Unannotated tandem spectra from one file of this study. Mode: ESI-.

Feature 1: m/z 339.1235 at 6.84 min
vs > 60 %: 339.123

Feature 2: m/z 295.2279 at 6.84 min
vs > 60 %: 295.227
m 5–25 %: 295.179

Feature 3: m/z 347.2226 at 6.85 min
vs > 60 %: 347.223
s 25–60 %: 303.233

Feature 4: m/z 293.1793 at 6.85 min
vs > 60 %: 293.179

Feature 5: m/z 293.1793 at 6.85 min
vs > 60 %: 293.180
m 5–25 %: 96.960
w ≤ 5 %: 202.079

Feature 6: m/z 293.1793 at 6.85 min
vs > 60 %: 293.179
m 5–25 %: 96.960

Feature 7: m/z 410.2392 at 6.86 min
vs > 60 %: 409.236
m 5–25 %: 410.239

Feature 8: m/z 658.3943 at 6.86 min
vs > 60 %: 658.394

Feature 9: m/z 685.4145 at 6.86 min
vs > 60 %: 202.079 622.418

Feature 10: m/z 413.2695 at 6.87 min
vs > 60 %: 413.270

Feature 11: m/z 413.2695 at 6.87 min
vs > 60 %: 413.270
m 5–25 %: 208.074

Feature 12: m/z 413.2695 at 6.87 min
vs > 60 %: 413.270
s 25–60 %: 208.074

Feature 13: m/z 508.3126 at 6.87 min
vs > 60 %: 61.988
s 25–60 %: 283.264
m 5–25 %: 281.249

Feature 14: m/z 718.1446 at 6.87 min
vs > 60 %: 718.145
s 25–60 %: 202.079

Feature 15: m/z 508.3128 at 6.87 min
vs > 60 %: 61.988
m 5–25 %: 283.264

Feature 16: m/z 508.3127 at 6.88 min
vs > 60 %: 508.313
m 5–25 %: 505.318

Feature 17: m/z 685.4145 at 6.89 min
vs > 60 %: 685.414
s 25–60 %: 657.383

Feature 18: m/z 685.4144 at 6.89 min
vs > 60 %: 685.415

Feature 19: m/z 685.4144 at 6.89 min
vs > 60 %: 685.412

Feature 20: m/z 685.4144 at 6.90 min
vs > 60 %: 685.414
m 5–25 %: 622.420

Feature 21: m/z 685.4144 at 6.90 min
vs > 60 %: 685.415
m 5–25 %: 622.419

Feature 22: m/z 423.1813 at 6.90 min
vs > 60 %: 423.181

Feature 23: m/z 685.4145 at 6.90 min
vs > 60 %: 685.414

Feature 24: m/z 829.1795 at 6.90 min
vs > 60 %: 279.233 280.236 768.546
s 25–60 %: 281.240
m 5–25 %: 202.079 769.550

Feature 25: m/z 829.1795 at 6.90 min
vs > 60 %: 768.547
s 25–60 %: 279.233 280.237 829.179
m 5–25 %: 202.079 281.240 643.131 663.136 767.543 769.549

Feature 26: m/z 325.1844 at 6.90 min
vs > 60 %: 183.012 325.185

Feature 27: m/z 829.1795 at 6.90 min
vs > 60 %: 829.180
m 5–25 %: 423.181

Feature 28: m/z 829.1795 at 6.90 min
vs > 60 %: 768.549
s 25–60 %: 279.233 280.236 281.247 769.555 829.177
m 5–25 %: 202.079 643.128 663.136

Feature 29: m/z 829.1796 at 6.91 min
vs > 60 %: 829.179
s 25–60 %: 663.136
m 5–25 %: 643.130

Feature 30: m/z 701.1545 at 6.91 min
vs > 60 %: 202.079
s 25–60 %: 555.117

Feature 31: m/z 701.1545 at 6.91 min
vs > 60 %: 701.154
m 5–25 %: 77.907 202.079 555.117 681.147
w ≤ 5 %: 203.083 475.093 495.099 515.109 535.112 575.123

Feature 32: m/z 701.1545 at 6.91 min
vs > 60 %: 701.154
m 5–25 %: 202.079 555.118

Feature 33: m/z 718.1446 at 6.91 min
vs > 60 %: 202.079 658.409 718.145
s 25–60 %: 279.233

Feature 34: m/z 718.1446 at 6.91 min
vs > 60 %: 202.079 718.145

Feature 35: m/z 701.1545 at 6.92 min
vs > 60 %: 701.154
m 5–25 %: 202.079

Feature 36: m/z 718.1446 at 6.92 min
vs > 60 %: 701.155 718.145
m 5–25 %: 702.158

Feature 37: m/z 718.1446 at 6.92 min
vs > 60 %: 281.249 282.252 718.147
s 25–60 %: 202.079 255.233

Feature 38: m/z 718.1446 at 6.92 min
vs > 60 %: 281.248 282.252 718.146
s 25–60 %: 202.079

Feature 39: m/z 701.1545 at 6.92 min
vs > 60 %: 701.154
m 5–25 %: 77.907 202.079 535.112 555.117 681.146

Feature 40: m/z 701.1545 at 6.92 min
vs > 60 %: 701.154
m 5–25 %: 555.118
